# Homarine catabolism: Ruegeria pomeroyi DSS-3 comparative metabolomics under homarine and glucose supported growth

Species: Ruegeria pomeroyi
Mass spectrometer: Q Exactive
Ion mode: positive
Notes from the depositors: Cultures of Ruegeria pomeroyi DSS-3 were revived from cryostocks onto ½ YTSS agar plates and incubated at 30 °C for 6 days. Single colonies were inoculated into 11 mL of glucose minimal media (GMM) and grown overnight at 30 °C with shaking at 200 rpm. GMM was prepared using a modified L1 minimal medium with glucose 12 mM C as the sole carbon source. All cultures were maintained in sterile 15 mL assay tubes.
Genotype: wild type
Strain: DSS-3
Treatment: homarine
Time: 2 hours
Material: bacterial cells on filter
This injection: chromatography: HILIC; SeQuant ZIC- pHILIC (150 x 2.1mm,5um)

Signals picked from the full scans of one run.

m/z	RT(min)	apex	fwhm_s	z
136.0870	4.08	4.3e4	3	-
131.0817	4.08	4.1e4	6	-
153.0772	4.08	4.0e4	4	-
126.1028	4.08	3.7e4	4	-
96.0562	4.08	2.2e4	16	-
139.0866	4.08	1.9e4	39	-
150.1027	4.08	1.8e4	26	-
105.0685	4.08	1.7e4	27	-
122.0603	4.08	1.7e4	61	-
127.0504	4.08	1.6e4	43	-
154.0444	4.08	1.6e4	137	-
150.1126	4.10	7.7e4	9	-
367.0941	4.10	1.8e4	54	-
161.1286	4.12	9.1e4	7	-
191.0486	4.12	4.7e4	42	-
104.0374	4.12	3.6e4	163	-
193.1588	4.12	2.2e4	136	-
167.0817	4.12	2.0e4	26	-
186.1127	4.12	1.8e4	36	-
120.0810	4.12	1.8e4	45	-
227.2006	4.12	1.7e4	33	-
180.1211	4.13	1.2e5	8	-
132.0778	4.13	4.9e4	8	-
163.0946	4.13	3.9e4	7	-
163.1169	4.13	2.8e4	9	-
284.2948	4.13	1.7e4	114	-
132.0445	4.15	3.6e4	9	-
136.1061	4.15	2.6e4	7	-
150.0775	4.15	2.1e4	23	-
135.0666	4.15	1.8e4	7	-
317.1919	4.15	1.7e4	23	-
95.0245	4.16	1.5e5	24	-
182.1343	4.16	3.5e4	12	-
150.0884	4.16	3.1e4	8	-
250.1782	4.16	1.7e4	134	-
230.2479	4.18	8.6e4	103	1
81.0454	4.24	1.1e5	11	-
278.9033	4.29	2.6e4	75	-
107.0859	4.31	1.6e4	47	-
95.0245	4.34	1.4e5	8	-
160.1333	4.34	3.6e4	26	-
182.0481	4.34	1.8e4	136	-
222.1489	4.35	2.4e4	62	-
102.0554	4.35	1.7e4	46	-
229.1914	4.37	1.6e4	12	-
131.0817	4.38	1.6e4	19	-
468.3897	4.40	1.6e4	12	-
259.1695	4.42	1.7e4	12	-
197.0971	4.42	1.7e4	22	-
405.1351	4.43	7.2e4	44	-
139.0503	4.43	3.2e4	13	-
335.1578	4.43	1.6e4	6	-
242.1582	4.45	1.7e4	77	-
246.2428	4.45	1.7e4	12	-
353.3528	4.46	1.7e4	21	-
79.0424	4.46	1.6e4	36	-
127.0741	4.48	4.3e4	8	-
680.4798	4.49	3.0e4	56	-
396.9162	4.49	1.9e4	122	-
172.1333	4.51	1.7e4	34	-
115.0869	4.53	3.4e4	11	-
336.3109	4.53	2.0e4	25	-
202.2167	4.53	1.9e4	14	-
124.0952	4.53	1.8e4	20	-
135.1170	4.53	1.7e4	9	-
97.9918	4.54	1.9e4	50	-
169.1225	4.56	1.9e4	10	-
139.0503	4.57	3.1e4	13	-
144.1020	4.57	1.9e4	91	-
394.3526	4.57	1.8e4	11	-
253.1548	4.57	1.6e4	35	-
112.1125	4.59	2.4e4	47	-
350.3267	4.60	1.9e4	37	-
99.0446	4.60	1.7e4	19	-
384.1564	4.62	4.6e4	35	-
233.9148	4.62	2.4e4	11	-
355.3683	4.62	2.3e4	17	-
164.1071	4.62	1.8e4	27	-
320.1700	4.62	1.8e4	6	-
404.0324	4.63	3.2e4	19	-
152.1071	4.63	2.0e4	73	-
137.0823	4.63	1.9e4	11	-
380.3370	4.63	1.8e4	97	-
377.1456	4.65	2.6e4	16	-
258.2793	4.65	2.5e4	50	-
218.2117	4.65	2.0e4	8	-
89.0603	4.65	1.8e4	22	-
174.1126	4.65	1.8e4	11	-
82.0487	4.65	1.6e4	39	-
107.9672	4.66	1.2e5	24	-
135.0966	4.66	4.7e4	10	-
336.3262	4.66	4.4e4	254	-
150.0268	4.66	2.7e4	117	-
167.1543	4.66	2.7e4	10	-
247.1651	4.66	2.3e4	22	-
438.3789	4.66	2.1e4	67	-
132.0558	4.66	2.0e4	6	-
165.0739	4.68	3.2e4	7	-
304.2847	4.68	2.2e4	23	-
538.1636	4.68	2.1e4	54	-
188.1282	4.68	2.1e4	44	-
151.0915	4.68	1.7e4	56	-
162.0088	4.70	2.9e4	49	-
371.3267	4.70	2.2e4	28	-
319.0547	4.71	6.1e4	26	-
123.9410	4.71	3.2e4	23	-
240.1708	4.71	2.1e4	17	-
97.9919	4.71	1.8e4	5	-
111.0808	4.71	1.6e4	40	-
112.0621	4.73	4.0e4	26	-
88.1127	4.73	3.5e4	66	-
303.1661	4.73	3.1e4	58	-
146.1176	4.73	2.3e4	43	-
60.0582	4.74	9.6e4	72	-
192.9447	4.74	2.9e4	18	-
391.9605	4.74	2.2e4	9	-
280.1649	4.74	2.1e4	14	-
108.9643	4.74	2.1e4	19	-
302.3054	4.74	2.0e4	11	-
167.1068	4.74	1.8e4	31	-
420.3319	4.76	2.9e4	75	-
610.1840	4.76	2.5e4	77	-
275.1753	4.76	2.2e4	36	-
275.1170	4.76	2.0e4	6	-
133.0841	4.77	2.3e4	9	-
227.2004	4.77	2.2e4	10	-
382.1496	4.77	2.1e4	23	-
385.1578	4.77	1.7e4	10	-
170.0597	4.79	3.5e4	19	-
133.0636	4.79	3.4e4	46	-
392.2877	4.79	3.2e4	12	-
309.1304	4.79	2.5e4	22	-
211.1693	4.79	2.4e4	12	-
60.0674	4.79	2.0e4	32	-
140.0108	4.79	1.9e4	59	-
60.0582	4.80	8.9e4	17	-
212.0785	4.80	8.4e4	20	-
127.0729	4.80	6.6e4	152	-
372.0778	4.80	5.9e4	32	-
135.0966	4.80	5.8e4	30	-
118.1229	4.80	5.7e4	233	-
226.1592	4.80	5.6e4	105	-
165.1388	4.80	2.9e4	44	-
244.1909	4.80	2.4e4	7	-
140.1070	4.80	1.9e4	7	-
227.1636	4.80	1.6e4	38	-
144.0656	4.82	6.0e4	169	-
537.1660	4.82	3.2e4	48	-
165.1469	4.82	2.4e4	70	-
148.9935	4.83	3.8e4	26	-
182.1085	4.83	2.8e4	28	-
311.2328	4.83	1.9e4	11	-
480.1953	4.85	3.1e4	18	-
115.1233	4.85	1.7e4	15	-
273.0892	4.87	1.2e5	27	-
160.0619	4.87	2.9e4	26	-
65.0268	4.87	2.1e4	102	-
262.1434	4.87	2.1e4	5	-
226.8157	4.87	2.1e4	36	-
220.1699	4.87	2.0e4	6	-
95.0245	4.88	1.8e5	213	-
144.1384	4.88	1.7e5	26	-
154.0976	4.88	2.6e4	5	-
175.1483	4.88	2.2e4	9	-
155.1068	4.88	1.7e4	9	-
181.1020	4.90	1.6e5	32	-
479.1923	4.90	1.1e5	32	-
175.1231	4.90	9.8e4	272	-
257.1131	4.90	7.9e4	32	-
134.1177	4.90	6.8e4	23	-
167.0836	4.90	5.6e4	46	-
233.9146	4.90	2.5e4	9	-
133.0841	4.90	2.2e4	20	-
186.1854	4.90	2.0e4	85	-
188.1281	4.90	2.0e4	16	-
162.0762	4.91	4.2e4	54	-
481.1865	4.91	4.1e4	20	-
243.2068	4.91	3.2e4	145	-
394.3524	4.91	2.4e4	12	-
266.9670	4.93	2.8e4	32	-
216.0666	4.94	2.2e4	17	-
127.0504	4.94	2.0e4	13	-
226.8114	4.94	2.0e4	9	-
269.2482	4.96	4.0e4	23	-
217.1073	4.96	2.4e4	40	-
145.1417	4.96	2.4e4	27	-
346.0812	4.98	2.7e4	45	-
167.1543	4.98	2.6e4	15	-
162.1108	4.98	2.5e4	33	-
154.0976	4.99	1.9e5	3	-
126.0664	4.99	1.8e5	4	-
84.0563	4.99	1.8e5	4	-
151.0976	4.99	1.8e5	4	-
125.0824	4.99	1.5e5	5	-
128.0820	4.99	1.5e5	6	-
117.0662	4.99	1.4e5	4	-
114.0665	4.99	1.3e5	5	-
85.0766	4.99	1.3e5	4	-
156.0769	4.99	1.3e5	6	-
113.0713	4.99	1.2e5	4	-
